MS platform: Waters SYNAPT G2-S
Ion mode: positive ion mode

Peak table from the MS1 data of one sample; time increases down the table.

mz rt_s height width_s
821.068 160 1.3e3 19
550.061 160 1.1e3 8
474.550 160 1.1e3 18
311.548 160 1.0e3 13
418.552 160 9.7e2 12
283.050 160 8.7e2 20
556.052 160 8.3e2 20
740.563 160 7.8e2 16
731.394 160 7.1e2 3
739.567 160 7.0e2 20
794.565 160 6.8e2 5
420.550 160 6.6e2 17
505.047 160 6.5e2 8
793.564 160 6.1e2 7
341.045 160 5.5e2 19
715.061 161 1.8e3 20
495.061 161 1.3e3 14
662.058 161 5.0e2 22
606.557 161 4.8e2 17
392.050 161 4.5e2 20
489.103 162 4.9e2 9
124.038 162 4.5e2 27
145.028 163 2.6e3 5
175.148 163 2.4e3 5
179.070 163 2.3e3 5
182.048 163 2.1e3 5
191.082 163 1.9e3 5
133.101 163 1.7e3 6
149.060 163 1.7e3 13
313.070 163 1.6e3 5
226.144 163 1.5e3 5
137.060 163 1.5e3 5
269.095 163 1.1e3 25
176.164 163 1.0e3 19
114.055 163 9.7e2 5
193.158 163 9.5e2 9
211.169 163 9.1e2 8
119.085 163 8.6e2 12
164.070 163 8.5e2 6
135.079 163 7.8e2 4
210.102 163 7.4e2 7
134.060 163 6.6e2 20
218.102 163 5.5e2 27
313.119 163 5.3e2 6
275.091 163 5.1e2 7
209.128 164 2.1e3 6
174.091 164 2.0e3 7
122.060 164 2.0e3 6
126.055 164 1.9e3 26
162.091 164 1.8e3 7
284.107 164 1.7e3 4
327.100 164 1.7e3 6
205.097 164 1.5e3 5
196.096 164 1.5e3 26
184.042 164 1.5e3 6
130.050 164 1.4e3 17
148.076 164 1.3e3 7
172.097 164 1.2e3 9
130.086 164 1.1e3 19
240.123 164 1.1e3 22
123.055 164 1.1e3 10
178.098 164 1.1e3 7
324.227 164 9.3e2 6
221.128 164 8.4e2 6
194.081 164 8.2e2 21
242.138 164 8.2e2 22
131.086 164 8.1e2 9
269.097 164 8.1e2 7
235.133 164 7.4e2 8
253.118 164 6.7e2 9
137.096 164 6.6e2 8
222.111 164 6.4e2 8
212.128 164 6.2e2 6
141.067 164 5.9e2 16
271.165 164 5.4e2 16
197.128 164 5.3e2 31
173.117 164 5.0e2 5
186.057 164 5.0e2 14
167.106 164 4.9e2 31
153.091 164 4.6e2 9
161.107 165 2.3e3 7
158.096 165 2.2e3 7
177.164 165 2.2e3 11
325.211 165 2.0e3 4
266.151 165 2.0e3 5
269.081 165 1.9e3 5
163.123 165 1.8e3 5
335.101 165 1.8e3 4
170.081 165 1.8e3 9
128.070 165 1.6e3 7
176.107 165 1.6e3 8
205.133 165 1.3e3 5
217.097 165 1.2e3 7
126.091 165 1.1e3 9
194.118 165 1.1e3 7
220.097 165 1.0e3 5
165.127 165 9.8e2 29
210.112 165 9.0e2 16
132.081 165 8.5e2 9
304.165 165 8.4e2 5
